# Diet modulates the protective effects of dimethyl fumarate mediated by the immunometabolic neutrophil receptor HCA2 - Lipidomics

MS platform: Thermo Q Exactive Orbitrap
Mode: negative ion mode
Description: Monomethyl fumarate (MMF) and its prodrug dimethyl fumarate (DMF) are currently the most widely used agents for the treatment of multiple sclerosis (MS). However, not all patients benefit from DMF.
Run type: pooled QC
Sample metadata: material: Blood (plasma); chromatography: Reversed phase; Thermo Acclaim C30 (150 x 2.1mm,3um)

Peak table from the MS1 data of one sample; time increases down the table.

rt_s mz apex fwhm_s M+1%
1263 944.8654 8.8e4 16 67
1263 994.8810 4.3e4 16 69
1268 1123.9360 4.7e5 24 72
1268 1191.9233 9.9e4 19 73
1268 1259.9089 4.2e4 19 71
1270 932.8655 3.6e5 16 66
1270 958.8807 3.1e5 16 64
1270 1097.9199 1.3e5 24 66
1270 1418.1005 1.1e5 13 89
1279 946.8808 9.4e4 14 66
1281 649.6510 4.9e4 59 45
1284 656.8859 1.1e5 11 -
1284 724.8734 6.6e4 11 -
1284 429.1506 6.2e4 11 -
1284 497.1387 6.1e4 11 -
1284 378.1534 5.9e4 11 -
1284 578.8693 5.7e4 11 -
1284 510.8815 5.2e4 11 -
1284 670.9015 5.1e4 11 -
1284 792.8610 4.9e4 11 -
1284 787.7555 4.8e4 8 -
1284 1111.9367 4.7e4 25 70
1284 565.1259 4.4e4 11 -
1284 738.8892 4.0e4 11 -
1284 646.8574 3.8e4 11 -
1287 1486.1630 2.9e5 14 110
1287 960.8969 1.8e5 14 70
1287 1554.1504 4.9e4 11 105
1287 617.6244 4.8e4 8 38
1287 663.6666 4.1e4 78 45
1300 677.6823 4.9e4 57 52
1300 1126.9556 4.8e4 25 46
1300 705.7137 3.8e4 68 51
1303 1554.2275 1.8e5 14 109
1303 378.1536 9.0e4 14 -
1303 497.1389 8.1e4 14 26
1303 429.1509 7.2e4 14 21
1303 351.1347 3.9e4 14 -
1303 379.1566 3.8e4 17 17
1303 1622.2160 3.7e4 14 114
1306 520.9107 7.5e5 14 10
1306 656.8865 6.8e5 11 11
1306 724.8741 4.9e5 8 11
1306 602.9144 4.1e5 11 11
1306 534.9265 3.1e5 14 9
1306 792.8616 2.9e5 11 12
1306 670.9022 2.8e5 11 10
1306 578.8698 2.6e5 11 9
1306 738.8898 2.6e5 8 -
1306 646.8578 2.4e5 8 -
1306 510.8819 1.9e5 11 -
1306 806.8774 1.9e5 11 -
1306 714.8453 1.9e5 11 -
1306 860.8496 1.8e5 11 16
1306 782.8328 1.5e5 8 -
1306 928.8369 1.2e5 11 -
1306 874.8657 1.2e5 11 -
1306 384.9356 1.2e5 11 -
1306 316.9477 1.1e5 14 -
1306 592.8857 9.7e4 8 -
1306 660.8733 9.6e4 8 -
1306 565.1263 9.3e4 14 -
1306 315.0419 8.5e4 62 -
1306 537.9013 8.2e4 8 -
1306 850.8200 8.2e4 14 -
1306 942.8531 8.1e4 11 -
1306 633.1143 7.9e4 11 -
1306 616.9300 7.8e4 11 -
1306 996.8244 7.8e4 11 -
1306 728.8610 7.7e4 8 -
1306 796.8485 7.6e4 17 -
1306 648.8550 7.4e4 8 -
1306 673.8769 7.3e4 8 -
1306 684.9178 7.2e4 11 -
1306 701.1019 6.8e4 8 -
1306 632.9252 6.3e4 8 -
1306 716.8431 6.2e4 17 -
1306 769.0895 6.1e4 8 -
1306 864.8363 6.0e4 11 -
1306 524.8976 5.8e4 11 -
1306 918.8080 5.7e4 11 -
1306 698.8742 5.7e4 11 -
1306 512.8789 5.6e4 14 -
1306 630.8868 5.5e4 14 -
1306 1010.8403 5.4e4 11 -
1306 752.9051 5.1e4 14 -
1306 564.9373 5.0e4 11 -
1306 548.9423 4.8e4 14 -
1306 700.9128 4.8e4 8 -
1306 932.8243 4.7e4 14 -
1306 704.8169 4.6e4 8 -
1306 784.8303 4.5e4 17 -
1306 766.8611 4.5e4 14 -
1306 820.8933 4.5e4 17 -
1306 636.8291 4.4e4 8 -
1306 986.7949 4.3e4 14 -
1306 1064.8120 4.0e4 11 -
1306 442.8943 3.9e4 11 -
1306 1000.8100 3.7e4 11 -
1325 534.9267 4.0e5 890 -
1325 578.8707 3.2e5 168 12
1325 510.8827 2.2e5 146 9
1325 384.9361 1.7e5 182 -
1325 316.9481 1.6e5 219 -
1325 466.9391 1.3e5 411 -
1325 660.8743 1.3e5 190 -
1325 616.9304 1.2e5 449 -
1325 633.1153 9.8e4 160 -
1325 701.1028 8.8e4 291 27
1325 565.1270 8.7e4 280 25
1325 497.1395 8.7e4 261 30
1325 524.8984 8.5e4 33 -
1325 630.8882 8.4e4 61 -
1325 632.9262 8.2e4 166 -
1325 769.0901 7.8e4 449 -
1325 564.9381 6.8e4 171 -
1325 378.1540 6.7e4 31 -
1325 548.9426 6.6e4 537 -
1325 398.9519 4.1e4 66 -
1325 562.8996 3.8e4 109 -
1325 492.9165 3.6e4 217 -
1328 646.8587 3.1e5 154 -
1328 782.8339 2.5e5 226 -
1328 850.8219 2.1e5 136 -
1328 796.8501 1.4e5 71 -
1328 728.8619 1.4e5 177 -
1328 605.8896 1.4e5 412 18
1328 673.8775 1.2e5 297 -
1328 592.8865 1.1e5 153 -
1328 537.9018 1.1e5 230 -
1328 837.0782 9.1e4 240 -
1328 698.8749 8.3e4 121 -
1328 704.8181 7.4e4 25 -
1328 636.8305 6.6e4 28 -
1328 840.7938 6.2e4 34 -
1328 442.8950 5.7e4 35 -
1328 772.8064 5.6e4 30 -
1328 671.9065 5.5e4 423 37
1328 687.8933 5.4e4 241 -
1328 568.8415 5.3e4 28 -
1328 984.8449 4.7e4 41 -
1328 904.8784 4.5e4 30 37
1328 742.8765 4.2e4 41 -
1328 595.8615 4.2e4 41 -
1328 570.8385 4.2e4 26 -
1328 706.8157 4.1e4 28 -
1328 1041.0423 4.1e4 57 -
1328 731.8368 4.1e4 63 -
1328 715.8474 4.0e4 32 -
1328 1082.8153 3.9e4 74 -
1328 469.9141 3.9e4 104 -
1328 799.8244 3.8e4 39 -
1331 945.8275 6.6e4 295 -
1331 834.8506 6.3e4 57 -
1331 690.8843 5.1e4 68 -
1331 816.5555 5.1e4 26 46
1331 782.9155 4.8e4 267 -
1331 986.8779 4.0e4 40 -
1331 959.8489 3.9e4 69 -
1331 1014.8278 3.9e4 112 -
1331 1002.8128 3.7e4 57 -
1334 1190.7566 4.5e4 266 -
1337 809.8533 8.8e4 172 49
1337 943.8593 5.8e4 32 32
1337 850.9047 5.5e4 106 -
1337 918.8917 4.6e4 47 -
1337 1038.8163 4.1e4 41 -
1337 712.8917 4.0e4 112 -
1340 714.8464 3.0e5 180 -
1340 918.8102 1.9e5 68 17
1340 986.7969 1.3e5 93 27
1340 864.8379 1.3e5 127 -
1340 932.8260 1.2e5 83 21
1340 784.8319 1.1e5 66 -
1340 1000.8127 1.0e5 89 26
1340 648.8561 1.0e5 150 -
1340 741.8653 1.0e5 353 -
1340 716.8439 1.0e5 148 -
1340 793.8685 9.9e4 281 43
1340 580.8677 9.9e4 190 -
1340 684.9179 9.8e4 890 -
1340 820.8936 9.7e4 841 19
1340 861.8563 9.1e4 44 45
1340 1054.7824 8.6e4 237 33
1340 766.8625 8.0e4 45 -
1340 1068.7985 7.2e4 151 25
1340 807.8835 7.2e4 57 -
1340 852.8192 6.9e4 57 -
1340 700.9138 6.7e4 168 -
1340 877.8401 6.7e4 276 60
1340 902.8384 6.6e4 28 35
1340 739.8955 6.3e4 225 35
1340 1122.7708 6.2e4 74 -
1340 768.9020 6.2e4 57 -
1340 929.8446 6.0e4 57 -
1340 973.0548 5.9e4 134 -
1340 836.8902 5.9e4 50 -
1340 891.8577 5.6e4 30 -
1340 780.8793 5.5e4 47 -
1340 755.8815 5.3e4 160 -
1340 826.8592 5.3e4 67 -
1340 730.8602 5.3e4 79 -
1340 875.8723 5.3e4 225 51
1340 798.8479 5.3e4 30 -
1340 1013.8167 5.2e4 112 -
1340 619.9054 5.1e4 254 -
1340 833.8649 5.1e4 23 -
1340 726.8787 4.9e4 352 -
1340 848.8671 4.8e4 63 -
1340 908.7821 4.5e4 30 -
1340 916.8556 4.5e4 28 -
1340 866.8366 4.2e4 127 -
1340 496.9505 4.2e4 150 -
1340 774.8036 4.0e4 43 -
1340 663.8500 3.8e4 63 -
1340 1027.8361 3.6e4 163 -
1343 905.0663 6.5e4 219 38
1343 1136.7869 5.3e4 215 29
1343 970.8274 4.9e4 36 58
1343 823.8697 4.5e4 243 -
1343 894.8456 4.2e4 250 -
1343 946.8399 4.2e4 136 -
1343 972.8665 3.9e4 33 -
1368 872.6187 4.5e4 27 54
1368 668.3675 3.7e4 36 -
1368 882.6476 3.7e4 60 -
1396 867.8588 5.0e4 61 -
1413 714.9293 4.7e4 201 -
1413 976.8502 4.6e4 82 -
1445 765.8769 5.2e4 214 -
1449 760.4917 7.7e4 13 -
1449 1182.9614 4.0e4 147 -
1454 1154.9302 4.7e4 80 -
1460 828.8516 3.7e4 69 -
1464 1081.8035 4.9e4 125 -
1471 1126.8979 4.2e4 38 -
1471 1155.9319 4.0e4 92 -
1487 1164.9588 5.6e4 51 -
1499 1193.9917 5.3e4 271 63
1499 1278.0847 3.6e4 128 -
1501 1250.0534 3.8e4 81 -
1502 1071.8232 4.0e4 63 -
1514 758.8701 6.0e4 215 -
1523 1037.8269 3.7e4 74 -
1561 634.8892 3.8e4 21 -
1563 1305.1130 4.0e4 24 84
1567 1192.9890 5.6e4 253 -
1567 1222.0214 5.0e4 45 67
1567 1165.9577 4.4e4 43 59
1567 1277.0812 3.8e4 79 -
1568 1108.8941 3.6e4 86 -
1586 1211.9947 3.7e4 42 -
1591 1249.0495 4.7e4 172 -
1592 1133.8013 3.8e4 129 65
1604 1082.8111 3.7e4 80 -
1624 969.8397 4.1e4 66 -
1624 935.8450 4.0e4 133 -
1637 1149.7898 3.7e4 219 -
1656 998.8219 4.0e4 31 -
1658 1136.9246 5.6e4 46 91
1658 901.8517 4.9e4 29 -
1658 1221.0183 4.9e4 265 -
1676 566.9010 4.5e4 48 -
1690 428.0698 9.0e4 25 -
1692 634.8889 4.2e4 69 -
1713 962.8321 4.8e4 159 -
1717 1003.8322 3.9e4 49 -
1759 793.8394 3.6e4 46 -
1762 670.7319 4.1e4 22 -
1773 779.8271 6.0e4 521 -
1773 638.3370 5.3e4 19 -
1773 688.4297 4.0e4 15 -
1780 1269.7691 4.2e4 24 -
1804 816.5535 5.5e4 83 -
1808 762.4895 4.4e4 77 -
1808 827.5861 3.7e4 45 -
1846 701.4811 4.3e4 497 -
1859 761.4940 5.4e4 90 -
1908 438.0986 1.1e5 548 -
1908 434.8569 6.7e4 52 -
1908 756.5409 4.7e4 337 -
1925 634.8893 3.6e4 40 -
1933 844.5851 3.8e4 148 -
1973 565.8004 3.9e4 12 -
1977 678.3946 1.0e5 300 -
1977 760.4912 1.0e5 469 -
1980 998.8219 4.0e4 13 -
1980 840.8726 3.8e4 12 -
2009 722.4313 3.8e4 128 -
2010 366.8693 1.1e5 219 -
2010 666.3683 7.3e4 496 -
2010 771.5232 5.6e4 361 -
2010 670.7320 5.3e4 9 -
2010 672.4460 5.2e4 380 -
2011 686.4260 2.6e5 502 -
2011 734.4582 5.7e4 192 -
2011 567.8556 5.5e4 24 -
2011 728.4734 4.6e4 382 -
2013 706.8094 4.2e4 101 -
2013 1165.9588 3.7e4 69 -
2022 687.4289 1.2e5 525 -
2022 799.5545 4.0e4 232 -
2022 570.8334 4.0e4 51 -
2037 770.5201 1.1e5 539 -
2043 842.7843 3.9e4 320 -
2050 420.8414 8.7e4 310 -
2050 725.8528 4.4e4 147 -
2052 718.4807 4.0e4 398 -
2052 861.8280 4.0e4 224 -
2082 1003.8320 4.0e4 17 -
2107 983.7894 3.8e4 212 -
2110 706.4265 7.1e4 300 -
2110 690.4491 6.1e4 124 -
2114 1046.7474 3.9e4 172 -
2115 789.5253 4.0e4 83 -
2117 352.8537 1.3e5 119 -
2133 788.5224 7.6e4 494 -
2133 659.3977 7.0e4 469 -
2133 700.4422 6.8e4 182 -
2133 728.5095 6.1e4 488 52
2133 826.5834 5.7e4 252 -
2133 668.3656 4.6e4 169 -
2134 732.4599 1.4e5 500 -
2140 556.8166 3.8e4 116 -
2163 657.8668 5.5e4 465 -
2165 677.4000 1.1e5 300 -
2165 585.8659 8.8e4 49 -
2165 500.7849 7.1e4 225 -
2165 687.7605 4.9e4 47 -
2170 638.8213 5.4e4 149 -
2170 488.8290 4.5e4 117 -
2170 569.8547 3.6e4 201 -
2182 571.8502 1.2e5 44 -
2182 557.8343 9.1e4 53 17
2182 514.8004 7.4e4 337 -
2182 649.3687 6.9e4 125 -
2182 624.8044 5.1e4 216 -
2182 553.8399 4.5e4 39 -
2182 589.8796 4.3e4 216 -
2182 674.7255 4.3e4 33 -
2182 910.7719 3.8e4 165 -
2182 684.7471 3.7e4 15 -
2183 366.9058 5.9e4 73 -
2183 619.7726 5.2e4 61 -
2183 793.8402 4.2e4 40 -
2183 483.7972 4.0e4 49 -
2183 507.8762 3.8e4 422 -
2183 656.7162 3.8e4 16 -
2185 847.8145 5.5e4 434 -
2185 915.8016 4.7e4 116 -
2185 502.8450 4.7e4 80 -
2186 676.3971 2.5e5 553 -
2186 704.4285 2.0e5 551 49
2186 714.4575 2.0e5 596 54
2186 648.3658 1.8e5 380 -
2186 658.3946 1.8e5 473 -
2186 742.4889 1.5e5 471 53
2186 798.5514 9.4e4 152 -
2186 700.4783 9.1e4 565 -
2186 733.4630 8.6e4 168 -
2186 650.3631 6.2e4 407 -
2186 672.4118 4.6e4 115 -
2186 679.3971 4.5e4 21 -
2186 756.5044 4.2e4 145 -
2186 774.7964 3.7e4 89 -
2187 694.3997 5.5e4 122 -
2191 978.7598 3.7e4 355 -
2201 503.8822 3.8e4 7 -
2202 860.8487 8.3e5 10 14
2202 928.8364 7.1e5 8 19
2202 996.8234 6.3e5 8 16
2202 602.9142 6.1e5 27 11
2202 738.8894 5.8e5 12 14
2202 670.9020 5.4e5 13 -
2202 806.8770 5.2e5 12 19
2202 1132.7980 4.9e5 8 21
2202 874.8649 4.6e5 10 15
2202 1064.8111 4.5e5 8 27
2202 942.8523 4.3e5 10 16
2202 1010.8400 3.7e5 8 17
2202 1146.8146 3.4e5 8 27
2202 1078.8269 3.3e5 8 17
2202 1200.7860 3.0e5 8 35
2202 1268.7720 2.7e5 8 32
2202 1214.8027 2.7e5 8 34
2202 1282.7909 2.5e5 8 31
2202 1037.8265 1.9e5 10 -
2202 1336.7600 1.9e5 8 39
2202 1105.8127 1.8e5 7 -
2202 1350.7746 1.7e5 8 32
2202 1418.7649 1.6e5 8 -
2202 765.8748 1.6e5 8 -
2202 867.8569 1.5e5 8 -
2202 962.8299 1.5e5 7 -
2202 901.8504 1.5e5 8 -
2202 758.8669 1.4e5 10 -
2202 935.8444 1.4e5 9 -
2202 1486.7491 1.3e5 8 -
2202 833.8630 1.2e5 10 -
2202 1098.8046 1.2e5 9 78
